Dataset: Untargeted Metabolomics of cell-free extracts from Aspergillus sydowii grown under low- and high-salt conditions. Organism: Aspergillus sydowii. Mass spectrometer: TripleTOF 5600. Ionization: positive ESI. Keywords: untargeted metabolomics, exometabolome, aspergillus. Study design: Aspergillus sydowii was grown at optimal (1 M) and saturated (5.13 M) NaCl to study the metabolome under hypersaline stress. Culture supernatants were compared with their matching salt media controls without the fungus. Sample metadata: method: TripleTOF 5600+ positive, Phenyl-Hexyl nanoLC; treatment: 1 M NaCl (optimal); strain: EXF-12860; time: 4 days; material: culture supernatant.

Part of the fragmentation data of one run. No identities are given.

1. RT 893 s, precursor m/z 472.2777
[472.2840] 100, [87.0453] 27, [261.1531] 8, [455.2442] 6, [258.1717] 6,
[459.2778] 5, [202.0985] 5, [372.2213] 5, [348.0714] 4, [454.2009] 4,
[250.0851] 4, [426.1734] 4, [212.0893] 3, [324.2219] 3, [305.1258] 3,
[304.1555] 3, [143.0911] 3, [227.1313] 3, [202.1178] 2, [454.3325] 2,
[401.2235] 2, [131.0667] 2

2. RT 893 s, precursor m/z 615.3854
[615.3824] 100, [216.1219] 25, [401.2595] 13, [401.2769] 5, [123.1177] 5,
[355.0621] 5, [355.1208] 4, [298.1949] 2, [200.1617] 2, [570.2011] 2,
[317.0829] 1, [315.0670] 1, [314.1993] 1, [427.2926] 1, [401.3012] 1,
[215.1266] 1, [355.0351] 1, [301.1635] 1, [229.1387] 1, [81.0749] 1,
[124.1032] 1, [261.1646] 1

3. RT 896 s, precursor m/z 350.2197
[262.1616] 100, [261.1602] 29, [350.2244] 24, [202.1090] 19, [234.1721] 12,
[184.1320] 9, [302.1969] 8, [314.0662] 8, [143.0935] 7, [123.1166] 6,
[284.1939] 6, [217.1561] 6, [189.1497] 6, [120.0795] 5, [334.7267] 5,
[233.1648] 5, [245.1596] 5, [193.1384] 5, [188.1407] 5, [285.1842] 4,
[334.9756] 4, [145.0474] 4

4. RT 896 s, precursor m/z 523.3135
[262.1693] 100, [261.1611] 68, [263.1724] 49, [216.1236] 24, [285.0477] 23,
[233.1689] 22, [234.1720] 19, [263.1591] 16, [133.0865] 14, [482.1465] 8,
[120.0833] 8, [299.1014] 7, [217.1396] 6, [435.7171] 5, [89.0571] 5,
[281.0439] 4, [123.1176] 4, [201.1091] 4, [147.0816] 3, [505.3183] 3,
[86.0983] 2, [189.1468] 2

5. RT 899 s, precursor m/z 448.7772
[345.0137] 100, [202.1044] 52, [223.0603] 38, [250.1542] 35, [448.7782] 35,
[216.1216] 32, [343.0153] 31, [123.1193] 30, [291.1953] 30, [431.0729] 29,
[315.0786] 28, [382.7632] 25, [324.1978] 24, [284.1831] 23, [403.1280] 19,
[433.0816] 19, [332.7115] 19, [420.7559] 18, [261.1591] 15, [198.1475] 15,
[208.0697] 15, [343.0326] 15

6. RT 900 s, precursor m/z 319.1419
[273.1342] 100, [319.1423] 61, [188.0459] 21, [301.2219] 10, [261.1595] 7,
[160.0518] 6, [202.1027] 6, [255.1245] 5, [284.1944] 3, [273.0777] 3,
[259.0976] 3, [259.2452] 3, [220.1318] 3, [301.1687] 3, [261.1744] 3,
[145.0525] 2, [203.1117] 2, [205.0779] 2, [301.1296] 2, [237.1622] 2,
[115.0385] 2, [178.0587] 2

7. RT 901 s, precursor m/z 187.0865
[187.0867] 100, [141.9579] 80, [128.9507] 51, [145.9547] 32, [170.1985] 15,
[98.9760] 13, [140.9837] 12, [100.1213] 10, [155.1033] 10, [86.1038] 9,
[116.9513] 9, [99.1189] 9, [171.9653] 9, [57.0724] 8, [85.1003] 8,
[171.0838] 7, [100.9565] 7, [71.0872] 7, [131.9509] 5, [140.9953] 5,
[101.9629] 5, [89.0621] 5

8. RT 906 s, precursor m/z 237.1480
[237.1451] 100, [167.0898] 75, [219.1572] 45, [191.1271] 45, [217.1393] 36,
[166.0852] 36, [121.0822] 24, [120.0801] 19, [219.0901] 12, [219.2096] 11,
[179.1057] 10, [177.1300] 10, [165.9004] 10, [219.1414] 10, [221.0825] 9,
[181.1209] 7, [201.1630] 7, [175.1445] 7, [57.0719] 7, [219.1178] 6,
[195.0923] 5, [161.0595] 5

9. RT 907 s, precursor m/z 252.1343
[252.1357] 100, [206.1285] 64, [234.1400] 42, [138.0648] 20, [217.1270] 10,
[234.0122] 8, [188.9866] 6, [216.1291] 5, [140.0432] 4, [234.1181] 4,
[224.0872] 3, [234.0867] 3, [206.0294] 3, [188.0113] 2, [75.0313] 2,
[161.9977] 2, [160.9919] 2, [158.1067] 2, [139.0366] 2, [234.0495] 2,
[234.1720] 2, [234.1936] 2

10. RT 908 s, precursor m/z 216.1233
[170.1170] 100, [132.1002] 42, [72.0837] 13, [86.0981] 11, [216.1226] 11,
[142.1210] 9, [170.1528] 7, [198.1485] 7, [118.0881] 7, [198.1110] 6,
[85.0660] 4, [57.0727] 3, [198.1589] 2, [128.1097] 2, [71.0512] 2,
[127.1082] 2, [172.1621] 1, [158.0375] 1, [134.0987] 1

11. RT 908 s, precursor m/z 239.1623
[221.1537] 100, [193.1600] 32, [193.0429] 16, [123.0020] 8, [197.0667] 7,
[221.1178] 6, [197.1529] 5, [203.1451] 5, [221.0817] 5, [123.0890] 4,
[157.1042] 4, [221.1997] 4, [179.1452] 3, [135.0824] 3, [211.1011] 3,
[197.0822] 3, [97.0969] 2, [159.1163] 2, [145.0076] 2, [221.0990] 2,
[195.1457] 2, [193.1268] 2

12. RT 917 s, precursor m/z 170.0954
[170.0967] 100, [152.1168] 16, [134.1038] 15, [124.1185] 6, [94.0750] 5,
[137.9680] 4, [107.0854] 3, [108.0903] 3, [128.9507] 2, [86.0995] 2,
[108.9572] 2, [93.0726] 1, [92.0536] 1, [125.9622] 1, [124.0316] 1,
[93.0662] 1, [91.0492] 1, [129.0365] 1, [82.0297] 1, [129.1282] 1,
[112.0844] 1

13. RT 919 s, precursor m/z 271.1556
[229.2137] 100, [271.1517] 84, [225.0507] 69, [217.1264] 49, [225.0776] 46,
[207.1387] 44, [189.1289] 42, [253.1631] 40, [229.1039] 35, [253.0969] 32,
[235.1605] 31, [230.0502] 31, [207.1032] 29, [85.0633] 19, [253.1890] 16,
[253.0588] 16, [217.1118] 15, [197.0560] 14, [143.0965] 12, [235.1330] 12,
[225.0400] 11, [229.9977] 8

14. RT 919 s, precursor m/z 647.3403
[647.3383] 100, [433.2156] 58, [216.1230] 11, [386.2136] 7, [515.3021] 6,
[202.1025] 5, [123.1179] 3, [386.2356] 3, [416.2225] 3, [393.1811] 3,
[600.3088] 1, [167.1083] 1, [600.3503] 1, [459.2337] 1, [255.1630] 1,
[324.2303] 1, [298.2057] 1, [431.8383] 1, [242.1392] 1, [228.1240] 1,
[159.0603] 1

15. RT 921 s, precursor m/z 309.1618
[291.0753] 100, [263.0808] 64, [309.1610] 50, [221.1527] 7, [291.1964] 5,
[160.0690] 3, [202.1073] 3, [281.0929] 3, [206.0833] 3, [159.0662] 2,
[255.1751] 2, [291.1071] 2, [165.0923] 2, [263.1768] 1, [284.1826] 1

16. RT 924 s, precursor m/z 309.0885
[291.0729] 100, [309.0890] 80, [263.0861] 69, [281.1017] 14, [291.1927] 12,
[263.0626] 11, [254.8719] 6, [206.0943] 6, [273.1858] 4, [221.1464] 4,
[193.1515] 4, [291.2081] 3, [221.1613] 3, [119.0830] 2

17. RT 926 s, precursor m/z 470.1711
[240.1105] 100, [470.1758] 87, [215.1298] 46, [213.0587] 13, [435.2656] 13,
[223.0860] 12, [303.1886] 6, [195.0922] 5, [453.2639] 5, [165.0853] 5,
[149.0981] 5, [212.1228] 5, [303.1667] 5, [212.1113] 4, [153.0596] 4,
[259.1659] 4, [435.2445] 4, [391.2442] 3, [350.0796] 3, [347.2094] 2,
[177.1114] 2, [452.2534] 2

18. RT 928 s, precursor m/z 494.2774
[423.2416] 100, [378.1837] 48, [494.2815] 22, [293.1265] 18, [366.1808] 16,
[321.1213] 5, [378.2134] 4, [129.1015] 3, [485.2952] 3, [156.1506] 3,
[321.1562] 2

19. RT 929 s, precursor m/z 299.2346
[200.1642] 100, [283.0499] 99, [186.1489] 12, [267.0125] 11, [281.0497] 9,
[257.2402] 7, [154.1619] 5, [187.0064] 4, [123.1187] 3, [285.1928] 3,
[282.1809] 3, [202.0949] 3, [202.1097] 3, [186.9937] 3, [281.2185] 3,
[263.1637] 3, [140.1423] 2, [253.0731] 2, [253.1382] 2, [186.1613] 2,
[129.0736] 2, [281.1724] 2

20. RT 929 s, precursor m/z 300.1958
[300.2001] 100, [284.0488] 77, [207.0830] 60, [201.1725] 52, [249.1209] 34,
[123.1164] 33, [265.1567] 30, [245.1508] 27, [202.1063] 25, [282.0563] 24,
[200.1616] 23, [254.1685] 18, [187.0017] 15, [143.0925] 15, [193.1389] 13,
[283.1890] 13, [193.1479] 12, [258.2503] 12, [249.1399] 12, [216.1286] 12,
[124.1152] 12, [282.2070] 12

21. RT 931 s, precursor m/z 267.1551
[249.1311] 100, [221.1312] 44, [249.1658] 31, [221.1592] 17, [181.0624] 15,
[207.1495] 10, [175.1111] 9, [129.0752] 9, [207.0845] 8, [219.1482] 8,
[250.9705] 8, [231.1114] 8, [231.1295] 8, [181.0695] 7, [179.0361] 7,
[181.0941] 6, [221.0683] 6, [207.1140] 5, [161.0923] 4, [151.1124] 4,
[136.0362] 4, [151.0339] 4

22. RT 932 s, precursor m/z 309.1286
[291.1990] 100, [131.0489] 86, [221.1520] 68, [291.1142] 52, [309.1314] 45,
[273.1860] 45, [291.0790] 35, [272.8940] 30, [165.0889] 23, [219.1407] 23,
[291.2344] 20, [161.0687] 19, [254.8751] 15, [193.1543] 13, [255.1708] 12,
[245.1584] 12, [213.1265] 12, [202.1086] 11, [145.1010] 11, [263.0805] 10,
[177.0692] 10, [176.0751] 9

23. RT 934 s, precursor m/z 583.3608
[583.3601] 100, [369.2363] 27, [216.1230] 16, [123.1203] 3, [581.5029] 2,
[159.0657] 2, [298.2139] 2, [286.1683] 2, [451.3157] 1, [176.0970] 1,
[168.1326] 1, [242.1391] 1, [145.0515] 1

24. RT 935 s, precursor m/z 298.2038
[282.0529] 100, [298.2003] 66, [167.1421] 30, [266.0180] 7, [280.1963] 5,
[280.1622] 4, [252.1906] 4, [249.9941] 3, [149.1293] 3, [109.1019] 2,
[244.1430] 2, [132.0650] 2, [280.1358] 1, [270.1072] 1, [245.1503] 1,
[224.1298] 1, [195.1403] 1, [99.0795] 1, [138.0506] 1

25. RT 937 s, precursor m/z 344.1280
[344.1320] 100, [149.0963] 14, [213.0605] 11, [165.0909] 5, [202.1044] 5,
[123.1165] 5, [143.0916] 4, [256.2669] 4, [312.1170] 3, [309.1976] 3,
[284.1949] 3, [245.1483] 3, [227.1331] 3, [124.1195] 3, [114.0668] 2,
[326.2096] 2, [308.1949] 2, [308.2271] 2, [101.0234] 2, [97.0836] 2,
[202.1144] 2, [298.0790] 1

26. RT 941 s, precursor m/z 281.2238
[281.2209] 100, [263.1774] 72, [234.2223] 48, [221.1286] 27, [265.0204] 8,
[191.1017] 7, [135.0800] 6, [245.1591] 6, [151.0282] 6, [207.0942] 5,
[121.0981] 5, [263.1107] 5, [179.1173] 5, [235.1417] 4, [151.1232] 4,
[253.1224] 4, [193.1617] 4, [265.0418] 4, [221.1634] 4, [223.0667] 4,
[120.0791] 3, [253.1546] 3

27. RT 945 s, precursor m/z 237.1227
[191.1175] 100, [219.1512] 30, [217.1395] 20, [177.1282] 18, [123.0544] 7,
[219.0697] 5, [219.0929] 4, [135.0508] 3, [149.0422] 3, [181.0842] 3,
[219.1306] 3, [179.0565] 2, [91.0615] 2, [121.0059] 2, [173.0996] 2,
[159.1165] 2, [191.0568] 2, [149.0226] 2, [151.1089] 2, [191.1525] 2,
[57.0694] 2, [173.1321] 1

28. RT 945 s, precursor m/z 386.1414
[386.1434] 100, [339.1412] 38, [207.0983] 30, [155.0385] 13, [227.1738] 7,
[145.0496] 7, [196.0662] 7, [167.0708] 6, [282.0523] 5, [183.1843] 4,
[155.0239] 4, [143.0967] 4, [296.1313] 3, [202.1118] 2, [167.0629] 2

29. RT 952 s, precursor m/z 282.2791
[282.2802] 100, [241.0489] 4, [138.0962] 3, [264.1672] 3, [151.1113] 2,
[259.0617] 2, [236.1091] 2, [175.1132] 1, [247.1178] 1, [264.1937] 1,
[152.0377] 1, [246.1497] 1, [216.1208] 1, [211.0425] 1, [202.1026] 1,
[202.1159] 1, [179.1206] 1, [264.2524] 1, [264.2043] 1, [259.1190] 1,
[254.0821] 1, [142.1615] 1

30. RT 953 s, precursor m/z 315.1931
[132.1010] 100, [223.0672] 45, [297.1973] 44, [86.0966] 44, [156.0961] 43,
[281.0590] 30, [274.0676] 22, [297.1721] 20, [227.2385] 18, [207.0274] 16,
[133.0617] 15, [269.1925] 14, [251.1603] 13, [215.1016] 12, [287.1962] 11,
[124.1095] 11, [259.1458] 11, [255.8743] 11, [255.0737] 11, [209.1101] 10,
[202.0966] 10, [184.1358] 9

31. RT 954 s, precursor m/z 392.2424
[334.2045] 100, [392.2430] 83, [149.0248] 13, [150.0251] 10, [202.1084] 8,
[288.1963] 7, [284.1889] 7, [356.1833] 7, [123.1172] 6, [374.1866] 5,
[167.0349] 5, [143.0976] 4, [374.2630] 4, [374.0992] 4, [346.1112] 3,
[328.1575] 3, [302.2088] 3, [169.1043] 3, [255.1057] 3, [274.1849] 3,
[347.2284] 3, [346.2039] 3

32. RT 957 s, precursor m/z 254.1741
[254.1720] 100, [195.1375] 83, [237.1457] 25, [177.1256] 18, [193.1603] 12,
[219.1337] 12, [236.1644] 10, [180.1001] 9, [137.0949] 9, [151.1471] 6,
[135.0808] 4, [149.1266] 3, [190.1193] 3, [181.0823] 3, [236.1301] 2,
[109.0999] 2, [180.1109] 2, [121.0953] 1

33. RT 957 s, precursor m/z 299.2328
[283.0465] 100, [299.2316] 44, [281.2332] 24, [281.1869] 15, [267.0157] 13,
[171.1210] 10, [281.0782] 7, [258.2555] 7, [255.1992] 7, [233.1714] 7,
[125.0953] 5, [253.1961] 5, [253.2118] 5, [193.1093] 4, [171.1450] 4,
[243.0596] 3, [283.0675] 2, [281.1232] 2, [57.0727] 2, [202.1098] 2,
[202.1219] 2, [159.1187] 2

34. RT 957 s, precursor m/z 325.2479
[290.2238] 100, [273.1870] 97, [255.1745] 44, [272.1983] 43, [272.2165] 27,
[291.1968] 24, [227.1877] 21, [293.1780] 14, [245.1926] 13, [163.1178] 12,
[308.2390] 11, [262.2180] 10, [145.1036] 10, [81.0673] 9, [121.1015] 9,
[213.1643] 9, [289.2752] 7, [273.1630] 7, [177.1192] 5, [175.1120] 5,
[308.2254] 4, [213.1530] 3

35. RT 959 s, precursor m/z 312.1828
[294.1625] 100, [266.1833] 65, [294.1871] 40, [271.2626] 19, [249.1187] 18,
[123.1119] 18, [294.2463] 16, [276.2112] 12, [294.2233] 12, [195.1362] 12,
[276.2264] 12, [249.1351] 11, [202.1096] 10, [207.0794] 10, [151.1101] 9,
[271.0767] 8, [277.1275] 4, [231.1140] 4

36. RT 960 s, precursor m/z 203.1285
[185.1156] 100, [157.0472] 40, [125.0961] 15, [139.0737] 12, [157.1242] 9,
[157.0840] 9, [153.0957] 7, [129.0737] 5, [111.0774] 5, [129.0017] 5,
[115.1110] 4, [139.1133] 4, [97.1016] 3, [129.0944] 3, [143.9593] 3,
[135.0797] 3, [157.1072] 3, [115.0403] 2, [83.0849] 2, [161.9974] 2,
[147.0763] 2, [129.0291] 2

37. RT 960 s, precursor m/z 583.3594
[583.3572] 100, [216.1223] 59, [369.2313] 11, [298.2016] 10, [168.1394] 8,
[159.0641] 4, [242.1385] 4, [123.1155] 2, [416.2390] 2, [176.0928] 2,
[392.2497] 1, [581.4785] 1, [166.1593] 1, [202.1204] 1, [258.1786] 1,
[120.0823] 1, [416.2529] 1, [395.2592] 1, [81.0709] 1

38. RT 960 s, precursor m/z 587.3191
[587.3164] 100, [373.1928] 59, [216.1217] 36, [298.2012] 4, [123.1171] 4,
[202.1085] 4, [326.1900] 4, [455.2607] 3, [333.1624] 2, [540.3126] 2,
[125.0936] 1, [399.2266] 1, [242.1368] 1, [455.3048] 1, [172.1076] 1,
[399.2001] 1, [255.1725] 1, [255.1544] 1, [540.3383] 1, [540.3705] 1,
[159.0676] 1, [540.2936] 1

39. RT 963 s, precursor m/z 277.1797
[157.0487] 100, [277.1790] 30, [203.0923] 22, [256.8362] 18, [202.1114] 15,
[219.1525] 11, [217.1436] 9, [257.1720] 7, [245.1597] 7, [115.0409] 7,
[236.8333] 6, [259.1541] 6, [184.1381] 6, [243.1452] 5, [231.0016] 5,
[123.1224] 5, [184.1275] 5, [117.0740] 5, [188.9880] 5, [213.1488] 5,
[129.0164] 4, [193.1262] 4

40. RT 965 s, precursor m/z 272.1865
[237.1510] 100, [219.1363] 61, [213.0568] 31, [183.1164] 26, [149.0927] 25,
[255.1621] 24, [140.1102] 21, [111.0463] 16, [159.1203] 15, [226.2202] 13,
[183.1728] 13, [254.1148] 11, [201.1223] 11, [254.1907] 10, [133.0700] 10,
[209.1913] 10, [226.1009] 9, [111.0387] 8, [161.0957] 8, [219.1592] 8,
[121.0976] 8, [226.1849] 7

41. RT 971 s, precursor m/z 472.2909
[472.2932] 100, [258.1706] 46, [216.1229] 22, [123.1150] 3, [284.1846] 3,
[159.0639] 2, [201.1128] 2, [242.1342] 1, [218.1424] 1, [470.7891] 1,
[340.2579] 1, [176.0934] 1, [175.0893] 1, [298.1941] 1, [145.0505] 1,
[101.0273] 1, [298.2051] 1, [81.0689] 1, [115.0385] 1, [128.1194] 1

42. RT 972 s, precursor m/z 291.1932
[291.1940] 100, [175.0378] 39, [245.1166] 36, [255.1392] 26, [273.2343] 11,
[123.0523] 4

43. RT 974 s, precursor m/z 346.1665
[346.1652] 100, [288.1534] 30, [257.1897] 29, [230.2115] 25, [202.1120] 20,
[268.1445] 19, [300.1670] 17, [286.1345] 16, [328.2253] 16, [298.2415] 16,
[328.2542] 14, [292.1927] 14, [310.1215] 14, [305.0466] 14, [256.1360] 13,
[244.1312] 12, [310.2271] 12, [300.1238] 10, [328.1764] 9, [142.1235] 8,
[282.1447] 7, [210.1887] 7

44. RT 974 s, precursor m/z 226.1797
[226.1827] 100, [208.1715] 60, [180.1762] 25, [163.1503] 8, [198.1874] 7,
[209.1573] 4, [181.1587] 4, [173.1345] 3, [190.1602] 2, [83.0865] 1,
[121.0993] 1, [107.0884] 1, [81.0714] 1, [124.1123] 1, [97.1018] 1,
[95.0868] 1, [131.0860] 1, [100.0776] 1

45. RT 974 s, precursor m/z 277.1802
[217.1429] 100, [219.1586] 65, [256.8370] 65, [257.1723] 65, [202.1038] 63,
[184.1323] 54, [193.1404] 54, [105.0670] 54, [122.0908] 51, [188.9854] 50,
[208.1693] 38, [122.1066] 38, [217.1299] 32, [231.1217] 27, [189.1226] 24,
[235.1663] 20, [203.1120] 19, [128.1063] 15, [124.1127] 15, [117.0763] 14,
[259.1439] 14, [259.1666] 14

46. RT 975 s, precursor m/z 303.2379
[60.0584] 100, [285.2133] 40, [204.1097] 37, [285.1065] 37, [202.0975] 33,
[144.0837] 26, [257.1355] 24, [257.2283] 24, [133.1089] 21, [285.1935] 20,
[123.1163] 18, [151.0445] 15, [267.1789] 15, [268.1696] 13, [257.1151] 13,
[154.0914] 12, [186.0984] 11, [285.1637] 10, [149.0509] 10, [245.1113] 9,
[60.0830] 9, [129.0739] 9

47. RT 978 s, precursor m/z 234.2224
[141.0905] 100, [234.2217] 90, [188.9843] 72, [217.1437] 52, [158.9727] 24,
[188.0123] 15, [160.9538] 11, [217.1074] 7, [75.0276] 7, [146.9745] 6,
[160.9884] 6, [216.1327] 6, [69.0718] 6, [145.1222] 5, [76.0275] 4,
[175.9790] 4, [192.0081] 4, [192.9797] 4, [142.9447] 4, [130.0734] 3,
[218.9960] 3, [129.1280] 3

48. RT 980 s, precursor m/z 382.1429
[239.0856] 100, [116.0698] 39, [235.1060] 33, [171.0200] 23, [202.1088] 13,
[245.1547] 10, [364.2536] 10, [239.1750] 8, [323.0876] 8, [250.1109] 8,
[300.1201] 7, [364.1639] 7, [292.9864] 7, [211.1805] 6, [153.9942] 6,
[267.0828] 6, [346.2638] 6, [336.1038] 6, [364.1344] 6, [298.1857] 6,
[267.0695] 6, [184.1312] 5

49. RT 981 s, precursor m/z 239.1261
[239.1258] 100, [221.1544] 10, [193.0434] 8, [137.1317] 6, [221.0835] 6,
[183.0167] 4, [171.0256] 4, [165.0130] 3, [153.9945] 3, [163.0867] 3,
[163.0719] 3, [161.1362] 2, [203.1378] 2, [109.0977] 2, [179.1403] 2,
[123.0034] 1, [203.1819] 1, [228.2304] 1, [197.0743] 1, [185.8997] 1,
[179.1751] 1, [141.0750] 1

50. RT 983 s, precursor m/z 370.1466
[370.1482] 100, [334.2356] 30, [352.2530] 23, [165.1001] 19, [202.1167] 18,
[323.1476] 12, [149.0913] 9, [213.0629] 9, [145.0490] 9, [312.1984] 9,
[169.0876] 8, [245.1475] 8, [155.0357] 7, [352.1405] 7, [244.0652] 6,
[123.1152] 5, [211.0005] 5, [202.1036] 5, [180.1085] 5, [143.0962] 4,
[312.1361] 4, [238.1427] 4

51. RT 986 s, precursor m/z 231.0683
[185.1349] 100, [150.1032] 75, [184.1332] 17, [195.1317] 15, [155.1139] 15,
[213.1385] 15, [86.0970] 14, [151.1150] 12, [143.9594] 10, [156.1374] 9,
[153.1266] 7, [189.9907] 7, [87.0980] 5, [195.0618] 5, [171.1199] 5,
[151.1266] 4, [133.1014] 4, [119.0892] 4, [57.0727] 4, [213.1285] 3,
[184.1459] 3, [177.1208] 3

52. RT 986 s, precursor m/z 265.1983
[219.1591] 100, [217.1425] 80, [245.1762] 36, [247.1228] 29, [247.1942] 25,
[175.1131] 22, [205.0691] 21, [105.0364] 19, [247.1797] 16, [209.1184] 14,
[179.0527] 14, [103.0212] 9, [91.0578] 8, [149.0679] 8, [151.0739] 7,
[75.0283] 6, [187.0945] 6, [119.0862] 5, [151.0604] 5, [203.1388] 5,
[201.1310] 5, [189.0933] 4

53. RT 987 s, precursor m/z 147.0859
[89.0610] 100, [61.0309] 27, [119.0855] 5

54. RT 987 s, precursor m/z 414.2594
[172.1322] 100, [369.1894] 10, [285.2247] 7, [86.0957] 6, [225.1161] 4,
[268.0884] 4, [285.2020] 4, [230.1401] 4, [275.2155] 3, [351.2012] 3,
[116.0704] 2, [184.1277] 2, [397.1471] 2, [378.2663] 2, [368.1898] 2,
[353.2360] 2, [121.0952] 1

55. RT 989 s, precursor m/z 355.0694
[355.0713] 100, [266.9994] 30, [337.2447] 6, [281.1266] 6, [319.1390] 6,
[202.1041] 5, [73.0467] 5, [281.0542] 4, [309.0988] 4, [268.9788] 4,
[224.1116] 3, [314.1061] 3, [337.1506] 3, [281.0675] 3, [268.0921] 3,
[265.0963] 3, [317.2055] 2, [196.1096] 2, [171.1034] 2, [337.2076] 1,
[320.1864] 1, [319.2051] 1

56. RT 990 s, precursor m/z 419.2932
[419.2890] 100, [401.2142] 58, [206.1163] 52, [227.1296] 27, [240.1968] 24,
[383.2055] 14, [213.1108] 13, [263.1744] 13, [149.0239] 13, [288.1385] 10,
[171.1017] 10, [401.1848] 9, [231.1221] 9, [401.2934] 8, [245.1366] 7,
[157.0860] 6, [401.2574] 6, [133.0895] 6, [202.1043] 5, [284.6890] 5,
[245.1454] 5, [383.2350] 5

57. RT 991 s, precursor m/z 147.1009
[89.0620] 100, [61.0312] 35, [119.0893] 3, [147.1033] 2, [59.0529] 1

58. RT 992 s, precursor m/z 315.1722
[297.1552] 100, [183.0829] 51, [297.1763] 29, [269.1854] 23, [297.1288] 21,
[182.0805] 19, [255.1458] 19, [297.2212] 19, [287.1970] 18, [279.2232] 15,
[185.1169] 14, [255.1180] 13, [280.1913] 11, [261.1873] 11, [279.1796] 9,
[274.0876] 9, [281.0569] 7, [227.1452] 7, [132.1032] 6, [297.0679] 6,
[273.1296] 6, [207.0291] 5

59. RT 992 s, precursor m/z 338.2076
[250.1582] 100, [265.1622] 80, [202.1032] 69, [292.6796] 39, [292.1238] 39,
[216.1185] 38, [266.8280] 37, [143.0932] 35, [246.1333] 32, [123.1164] 31,
[228.1382] 30, [267.1621] 29, [320.2390] 24, [245.1515] 23, [320.2639] 23,
[292.1406] 20, [243.1493] 18, [281.0537] 18, [184.1291] 16, [247.1576] 16,
[320.2217] 15, [285.1733] 14

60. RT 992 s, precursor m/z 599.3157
[599.3155] 100, [385.1996] 41, [216.1214] 31, [338.1950] 5, [467.3054] 3,
[202.1109] 3, [123.1137] 3, [552.3278] 2, [345.1607] 2, [298.2053] 2,
[411.2023] 2, [176.0908] 1, [255.1571] 1, [242.1310] 1, [123.1209] 1,
[242.1424] 1, [370.2009] 1, [552.2947] 1, [411.2256] 1, [385.2477] 1,
[338.2183] 1, [338.2357] 1

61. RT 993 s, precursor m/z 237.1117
[219.1518] 100, [191.1421] 60, [217.1412] 58, [135.0801] 45, [237.1141] 40,
[173.1356] 12, [119.0844] 10, [169.0810] 10, [219.0806] 10, [163.0829] 9,
[131.0364] 9, [107.0858] 8, [219.1029] 8, [177.1295] 7, [159.1160] 7,
[181.1307] 6, [91.0529] 5, [181.0881] 5, [173.1013] 5, [145.0983] 4,
[219.0484] 4, [123.0067] 4

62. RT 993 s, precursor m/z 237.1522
[237.1542] 100, [219.1493] 31, [217.1386] 18, [191.1442] 16, [135.0807] 14,
[131.0318] 3, [181.1023] 3, [219.1273] 3, [119.0848] 3, [177.1257] 2,
[149.0849] 2, [165.8981] 2, [173.1325] 2, [163.0871] 2, [149.0450] 2,
[177.0844] 2, [219.0924] 2, [195.0970] 2, [163.0740] 2, [125.0602] 2,
[221.0939] 1, [91.0527] 1

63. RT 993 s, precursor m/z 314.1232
[182.0814] 100, [279.1982] 20, [297.2031] 16, [296.2199] 8, [261.1862] 7,
[278.2272] 5, [219.1768] 5, [296.1786] 4, [201.1661] 4, [268.0862] 3,
[164.0676] 3, [254.8577] 2, [202.1027] 2, [149.0608] 2, [296.1529] 2,
[243.2115] 2, [296.1214] 2, [261.1553] 1, [272.8707] 1, [181.9501] 1,
[255.1956] 1, [243.1701] 1
